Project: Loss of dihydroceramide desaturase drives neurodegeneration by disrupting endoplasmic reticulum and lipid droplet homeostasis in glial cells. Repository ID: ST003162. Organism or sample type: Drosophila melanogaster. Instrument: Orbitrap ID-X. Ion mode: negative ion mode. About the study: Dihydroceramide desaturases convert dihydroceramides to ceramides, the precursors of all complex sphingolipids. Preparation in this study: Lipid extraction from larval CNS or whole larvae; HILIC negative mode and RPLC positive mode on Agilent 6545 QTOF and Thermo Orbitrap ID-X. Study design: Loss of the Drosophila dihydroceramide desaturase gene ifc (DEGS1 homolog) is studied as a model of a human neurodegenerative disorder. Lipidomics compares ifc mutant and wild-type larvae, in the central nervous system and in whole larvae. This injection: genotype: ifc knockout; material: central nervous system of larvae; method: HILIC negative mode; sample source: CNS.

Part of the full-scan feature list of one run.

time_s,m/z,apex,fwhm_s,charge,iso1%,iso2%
610,171.031,2.2e3,52,-,-,-
610,122.025,2.2e3,21,-,-,-
610,143.108,2.2e3,52,-,-,-
612,99.019,8.3e3,17,-,-,-
612,144.975,5.3e3,42,-,-,-
612,93.019,4.9e3,42,-,-,-
612,102.056,4.3e3,23,-,-,-
612,137.035,3.8e3,10,-,-,-
612,157.949,3.7e3,35,-,-,-
612,136.040,3.5e3,8,-,-,-
612,110.025,3.4e3,27,-,-,-
612,171.103,3.3e3,33,-,-,-
612,144.020,3.2e3,50,-,-,-
612,148.052,3.2e3,23,-,-,-
612,103.015,2.8e3,13,-,-,-
614,88.039,8.8e3,8,1,14,-
614,121.029,6.9e3,312,-,-,-
614,107.025,5.5e3,25,-,-,-
614,107.934,4.5e3,46,-,-,-
614,76.970,3.4e3,13,-,-,-
614,142.041,3.1e3,31,-,-,-
614,85.029,2.9e3,19,-,-,-
614,150.056,2.2e3,36,-,-,-
614,158.950,2.2e3,10,-,-,-
614,84.009,2.0e3,15,-,-,-
614,145.041,1.9e3,73,-,-,-
616,159.031,4.1e3,17,-,-,-
616,317.860,3.0e3,90,-,-,-
616,98.967,2.9e3,10,-,-,-
616,123.056,2.8e3,25,-,-,-
616,196.867,2.3e3,19,-,-,-
616,225.004,1.9e3,13,-,-,-
616,131.036,1.8e3,89,-,-,-
618,111.020,5.7e3,23,-,-,-
618,94.013,4.7e3,155,-,-,-
618,118.041,4.3e3,25,-,-,-
618,157.123,4.0e3,11,-,-,-
618,124.040,3.6e3,15,-,-,-
618,120.057,3.2e3,23,-,-,-
618,158.036,3.0e3,38,-,-,-
618,143.035,2.9e3,69,-,-,-
618,154.026,2.8e3,12,-,-,-
618,94.030,2.7e3,8,-,-,-
618,158.082,1.9e3,27,-,-,-
619,255.229,9.6e3,8,-,-,-
619,125.900,5.7e3,23,-,-,-
619,138.031,4.3e3,19,-,-,-
619,96.009,4.0e3,35,-,-,-
619,100.040,3.2e3,15,-,-,-
619,212.835,3.1e3,38,-,-,-
619,112.040,2.7e3,15,-,-,-
619,194.869,2.6e3,119,-,-,-
619,81.046,2.1e3,10,-,-,-
619,194.047,1.9e3,46,-,-,-
619,166.957,1.9e3,69,-,-,-
621,74.025,2.4e4,10,-,-,-
621,372.903,1.6e4,111,-,-,-
621,135.945,4.7e3,11,-,-,-
621,117.019,4.3e3,59,-,-,-
621,125.036,3.6e3,10,-,-,-
621,216.934,3.1e3,169,-,-,-
621,127.051,3.0e3,13,-,-,-
621,147.030,2.4e3,15,-,-,-
621,115.051,2.0e3,13,-,-,-
621,127.897,2.0e3,19,-,-,-
621,153.030,1.9e3,58,-,-,-
621,350.913,1.9e3,25,-,-,-
623,99.019,8.5e3,13,-,-,-
623,78.959,6.8e3,19,-,-,-
623,142.051,5.6e3,21,-,-,-
623,107.025,4.9e3,31,-,-,-
623,76.970,4.0e3,10,-,-,-
623,230.914,4.0e3,171,-,-,-
623,116.934,3.0e3,21,-,-,-
623,94.993,2.2e3,19,-,-,-
623,184.051,1.8e3,115,-,-,-
625,99.926,3.6e3,8,-,-,-
625,124.040,3.5e3,21,-,-,-
625,154.026,2.8e3,19,-,-,-
625,107.050,2.7e3,36,-,-,-
627,102.056,3.9e3,21,-,-,-
627,94.030,2.5e3,12,-,-,-
627,592.832,2.1e3,71,-,-,-
627,236.931,2.0e3,130,-,-,-
627,127.897,1.9e3,38,-,-,-
629,114.936,6.9e3,33,-,-,-
629,109.041,4.8e3,23,-,-,-
629,118.942,4.7e3,10,-,-,-
629,159.031,4.3e3,15,-,-,-
629,106.041,4.0e3,25,-,-,-
629,394.872,3.8e3,102,-,-,-
629,154.942,3.0e3,63,-,-,-
629,132.057,2.9e3,50,-,-,-
629,93.035,2.7e3,36,-,-,-
629,215.937,2.7e3,123,-,-,-
629,146.025,2.3e3,13,-,-,-
629,158.925,2.1e3,12,-,-,-
631,135.945,6.6e3,19,-,-,-
631,133.041,3.9e3,19,-,-,-
631,112.004,3.1e3,25,-,-,-
631,147.030,2.5e3,13,-,-,-
631,137.940,2.2e3,33,-,-,-
631,129.039,1.9e3,50,-,-,-
633,91.030,2.4e4,33,-,-,-
633,80.965,8.0e3,123,-,-,-
633,176.961,5.0e3,35,-,-,-
633,102.020,4.6e3,96,-,-,-
633,157.123,4.2e3,17,-,-,-
633,117.019,3.9e3,21,-,-,-
633,103.015,2.9e3,21,-,-,-
633,81.046,2.0e3,12,-,-,-
633,746.811,1.8e3,58,-,-,-
635,96.009,5.1e3,40,-,-,-
635,171.103,3.1e3,21,-,-,-
635,94.030,2.4e3,13,-,-,-
635,108.045,2.2e3,12,-,-,-
635,101.036,1.8e3,69,-,-,-
635,171.139,1.8e3,17,-,-,-
637,83.025,2.6e4,21,-,-,-
637,372.890,5.4e3,104,-,-,-
637,136.052,5.1e3,42,-,-,-
637,125.900,5.0e3,25,-,-,-
637,129.056,3.6e3,31,-,-,-
637,129.019,3.5e3,25,-,-,-
637,141.030,3.2e3,23,-,-,-
637,87.045,2.8e3,19,-,-,-
637,217.022,2.3e3,33,-,-,-
637,113.024,2.1e3,19,-,-,-
639,74.025,2.4e4,17,-,-,-
639,106.041,3.8e3,12,-,-,-
639,76.970,3.6e3,17,-,-,-
639,108.020,3.3e3,25,-,-,-
639,110.025,3.2e3,35,-,-,-
639,123.056,2.5e3,10,-,-,-
641,158.036,3.8e3,58,-,-,-
641,127.051,3.3e3,13,-,-,-
641,98.967,3.1e3,36,-,-,-
641,155.046,3.0e3,27,-,-,-
641,112.040,2.7e3,13,-,-,-
642,394.885,5.8e3,117,-,-,-
642,159.031,5.3e3,12,-,-,-
642,138.031,4.1e3,15,-,-,-
642,118.041,3.6e3,8,-,-,-
642,125.036,3.6e3,23,-,-,-
642,112.004,3.3e3,15,-,-,-
642,136.040,3.2e3,52,-,-,-
642,145.098,3.2e3,8,-,-,-
642,115.040,3.2e3,19,-,-,-
642,162.031,3.1e3,27,-,-,-
642,139.051,3.0e3,36,-,-,-
642,86.025,3.0e3,29,-,-,-
642,160.025,2.9e3,27,-,-,-
644,98.025,2.3e4,33,-,-,-
644,130.087,2.2e4,56,-,-,-
644,116.025,5.0e3,54,-,-,-
644,157.123,4.7e3,27,-,-,-
644,98.024,4.6e3,62,-,-,-
644,141.030,3.7e3,12,-,-,-
644,122.025,2.4e3,25,-,-,-
644,151.051,2.4e3,33,-,-,-
644,158.082,1.9e3,8,-,-,-
646,157.052,1.2e4,52,-,-,-
646,526.886,8.5e3,40,-,-,-
646,548.868,8.4e3,90,-,-,-
646,78.959,6.9e3,38,-,-,-
646,171.068,4.5e3,144,-,-,-
646,570.849,4.4e3,90,-,-,-
646,137.036,4.3e3,15,-,-,-
646,154.026,2.9e3,23,-,-,-
646,143.035,2.8e3,71,-,-,-
646,724.833,2.4e3,81,-,-,-
646,214.933,2.1e3,71,-,-,-
646,157.087,2.0e3,52,-,-,-
646,166.957,1.9e3,13,-,-,-
646,143.107,1.9e3,12,-,-,-
648,142.051,5.9e3,27,-,-,-
648,118.041,3.3e3,11,-,-,-
648,144.057,3.1e3,75,-,-,-
648,103.015,2.8e3,8,-,-,-
648,105.046,2.6e3,46,-,-,-
648,146.036,2.1e3,121,-,-,-
648,108.045,2.0e3,23,-,-,-
650,107.934,4.3e3,21,-,-,-
650,112.040,3.0e3,41,-,-,-
652,94.993,2.4e3,10,-,-,-
654,178.060,6.5e3,8,-,-,-
654,125.900,5.5e3,46,-,-,-
654,109.041,4.8e3,31,-,-,-
654,175.960,4.5e3,52,-,-,-
654,181.052,3.8e3,81,-,-,-
654,158.950,2.7e3,29,-,-,-
654,150.056,2.3e3,13,-,-,-
656,131.081,1.5e4,8,-,-,-
656,525.033,6.9e3,15,-,-,-
656,371.051,6.4e3,17,-,-,-
656,156.078,5.9e3,13,-,-,-
656,130.051,5.0e3,89,-,-,-
656,547.016,4.4e3,15,-,-,-
656,125.036,4.3e3,44,-,-,-
656,74.994,3.9e3,73,-,-,-
656,133.041,3.9e3,15,-,-,-
656,174.101,3.0e3,10,-,-,-
656,700.997,2.8e3,10,-,-,-
656,182.047,2.1e3,81,-,-,-
656,143.071,2.1e3,11,-,-,-
656,722.981,1.9e3,21,-,-,-
656,158.047,1.9e3,143,-,-,-
656,568.997,1.9e3,17,-,-,-
656,371.038,1.8e3,10,-,-,-
658,97.040,6.9e3,25,-,-,-
658,95.980,5.7e3,61,1,14,-
658,138.031,4.7e3,15,-,-,-
658,195.086,4.5e3,15,-,-,-
658,117.019,4.1e3,52,-,-,-
658,111.056,4.0e3,33,-,-,-
658,171.103,3.2e3,29,-,-,-
658,148.052,3.2e3,15,-,-,-
658,108.020,3.0e3,13,-,-,-
658,523.181,2.7e3,8,-,-,-
658,393.032,2.6e3,11,-,-,-
658,369.198,2.6e3,10,-,-,-
658,199.170,2.3e3,71,-,-,-
658,545.164,2.2e3,10,-,-,-
658,127.015,2.1e3,8,-,-,-
658,171.031,1.9e3,31,-,-,-
660,91.030,2.1e4,25,-,-,-
660,131.081,1.6e4,17,-,-,-
660,162.031,3.4e3,52,-,-,-
660,76.970,3.0e3,15,-,-,-
660,122.036,2.8e3,90,-,-,-
660,174.041,1.8e3,81,-,-,-
662,153.031,2.7e3,27,-,-,-
662,147.030,2.7e3,15,-,-,-
664,86.025,3.5e3,37,-,-,-
664,139.051,3.2e3,33,-,-,-
664,98.967,2.8e3,13,-,-,-
664,129.056,2.7e3,13,-,-,-
664,94.030,2.6e3,27,-,-,-
664,93.035,2.5e3,17,-,-,-
664,81.046,2.4e3,37,-,-,-
664,110.036,2.0e3,50,-,-,-
664,144.030,1.8e3,42,-,-,-
665,102.056,4.6e3,75,-,-,-
665,96.977,4.1e3,68,-,-,-
665,100.040,3.3e3,13,-,-,-
665,151.051,2.2e3,12,-,-,-
665,129.039,1.8e3,42,-,-,-
667,255.229,9.2e3,37,1,10,-
667,102.020,4.3e3,33,-,-,-
667,108.020,3.3e3,12,-,-,-
667,135.945,3.0e3,23,-,-,-
667,94.993,2.8e3,15,-,-,-
667,215.937,2.3e3,48,-,-,-
667,724.833,1.9e3,23,-,-,-
669,87.009,9.9e3,319,-,-,-
669,114.936,7.7e3,50,-,-,-
669,144.975,5.6e3,23,-,-,-
669,191.020,5.6e3,27,-,-,-
669,107.025,5.3e3,60,-,-,-
669,176.961,4.3e3,48,-,-,-
669,133.041,4.2e3,10,-,-,-
669,116.934,3.5e3,23,-,-,-
669,141.030,2.7e3,8,-,-,-
669,162.067,2.4e3,61,-,-,-
669,150.056,2.1e3,15,-,-,-
669,169.098,1.9e3,35,-,-,-
669,113.024,1.8e3,21,-,-,-
671,98.025,2.3e4,29,-,-,-
671,130.087,2.3e4,118,-,-,-
671,96.970,1.5e4,63,-,-,-
671,107.934,5.1e3,52,-,-,-
671,137.036,4.3e3,33,-,-,-
671,74.994,3.6e3,15,-,-,-
671,120.057,3.5e3,43,-,-,-
671,283.259,3.1e3,16,-,-,-
671,118.041,3.0e3,18,-,-,-
671,127.015,2.5e3,41,-,-,-
671,160.025,2.4e3,23,-,-,-
671,143.108,2.3e3,27,-,-,-
671,194.869,2.2e3,37,-,-,-
671,146.025,2.2e3,52,-,-,-
671,125.024,1.9e3,21,-,-,-
671,148.061,1.9e3,8,-,-,-
671,350.913,1.9e3,19,-,-,-
673,74.025,2.4e4,19,-,-,-
673,82.030,1.3e4,304,-,-,-
673,548.868,7.6e3,46,-,-,-
673,93.000,7.0e3,54,1,12,16
673,106.041,4.4e3,66,-,-,-
673,394.873,3.7e3,39,-,-,-
673,148.052,3.2e3,48,-,-,-
673,98.967,3.0e3,10,-,-,-
673,87.045,3.0e3,31,-,-,-
673,132.057,2.6e3,10,-,-,-
673,167.036,2.2e3,48,-,-,-
673,388.868,2.2e3,19,-,-,-
675,94.030,3.0e3,21,-,-,-
675,374.879,2.9e3,54,-,-,-
675,123.056,2.8e3,31,-,-,-
675,107.050,2.5e3,39,-,-,-
675,171.139,2.1e3,52,-,-,-
677,194.906,8.8e3,8,-,-,-
677,116.927,6.6e3,8,-,-,-
677,124.040,4.1e3,10,-,-,-
677,122.025,2.7e3,21,-,-,-
677,117.929,2.5e3,18,-,-,-
677,115.051,2.3e3,33,-,-,-
677,103.999,2.1e3,10,-,-,-
677,160.015,1.9e3,31,-,-,-
679,570.849,3.4e3,19,-,-,-
679,129.019,3.0e3,46,-,-,-
679,158.950,3.0e3,33,-,-,-
679,170.997,2.0e3,33,-,-,-
679,144.066,1.9e3,39,-,-,-
681,74.025,2.2e4,10,-,-,-
681,91.030,2.0e4,14,-,-,-
681,78.959,6.2e3,19,-,-,-
681,142.051,6.0e3,33,-,-,-
681,130.041,5.4e3,48,1,18,-
681,96.009,4.7e3,21,-,-,-
681,129.030,1.9e3,33,-,-,-
681,73.029,1.8e3,14,-,-,-
683,88.004,4.5e3,117,-,-,-
683,166.957,2.1e3,19,-,-,-
683,133.052,2.0e3,39,-,-,-
685,171.103,3.3e3,41,-,-,-
685,98.967,2.8e3,14,-,-,-
685,87.045,2.8e3,10,-,-,-
687,143.035,3.1e3,35,-,-,-
687,94.992,2.7e3,23,-,-,-
687,85.029,2.7e3,17,-,-,-
687,143.071,1.9e3,43,-,-,-
689,191.020,5.3e3,25,-,-,-
689,154.942,3.2e3,48,-,-,-
689,157.949,2.8e3,39,-,-,-
689,107.050,2.4e3,21,-,-,-
689,147.030,2.3e3,15,-,-,-
691,105.936,1.1e4,311,-,-,-
691,111.020,5.2e3,21,-,-,-
691,102.020,3.9e3,12,-,-,-
691,105.046,2.6e3,19,-,-,-
691,122.025,2.5e3,17,-,-,-
691,154.947,2.3e3,13,-,-,-
693,74.025,2.5e4,45,-,-,-
693,98.025,2.5e4,17,-,-,-
693,91.030,2.2e4,19,-,-,-
693,75.009,4.7e3,124,-,-,-
693,133.041,4.5e3,40,-,-,-
693,157.123,4.2e3,17,-,-,-
693,181.052,4.1e3,52,-,-,-
693,118.041,3.2e3,21,-,-,-
693,112.040,2.9e3,12,-,-,-
693,283.259,2.8e3,27,-,-,-
693,103.015,2.8e3,17,-,-,-
693,151.051,2.1e3,42,-,-,-
693,724.831,1.9e3,23,-,-,-
695,178.051,1.8e4,126,-,-,-
695,96.960,1.3e4,39,-,-,-
695,157.052,9.9e3,12,-,-,-
695,255.229,8.3e3,17,-,-,-
695,216.925,8.2e3,117,-,-,-
695,78.959,5.7e3,21,-,-,-
695,94.993,3.6e3,10,-,-,-
695,175.960,3.5e3,29,-,-,-
695,76.970,3.5e3,17,-,-,-
695,394.872,3.3e3,52,-,-,-
695,115.040,3.3e3,35,-,-,-
695,129.056,3.2e3,38,-,-,-
695,100.040,3.1e3,15,-,-,-
695,160.025,2.9e3,17,-,-,-
695,108.045,2.1e3,35,-,-,-
695,236.919,2.1e3,58,-,-,-
695,81.046,2.1e3,49,-,-,-
695,136.076,1.9e3,31,-,-,-
696,99.019,8.7e3,21,-,-,-
696,234.936,6.1e3,87,-,-,-
696,125.900,5.3e3,27,-,-,-
696,96.009,4.0e3,21,-,-,-
696,141.030,3.3e3,29,-,-,-
696,136.051,3.3e3,12,-,-,-
696,127.051,3.0e3,50,-,-,-
696,86.025,2.9e3,17,-,-,-
696,138.935,2.6e3,21,-,-,-
698,90.971,1.0e4,211,-,-,-
698,135.045,9.7e3,160,-,-,-
698,162.982,3.3e3,33,-,-,-
698,154.026,3.1e3,50,-,-,-
698,93.035,2.7e3,31,-,-,-
698,123.056,2.4e3,8,-,-,-
700,87.045,3.0e3,13,-,-,-
700,194.869,2.5e3,23,-,-,-
700,115.051,2.3e3,12,-,-,-
700,147.030,2.1e3,12,-,-,-
702,93.000,6.3e3,25,-,-,-
702,94.980,5.5e3,17,-,-,-
702,125.036,3.9e3,21,-,-,-
702,116.927,3.3e3,8,-,-,-
702,94.030,3.1e3,21,-,-,-
702,110.025,2.8e3,23,-,-,-
702,103.015,2.8e3,33,-,-,-
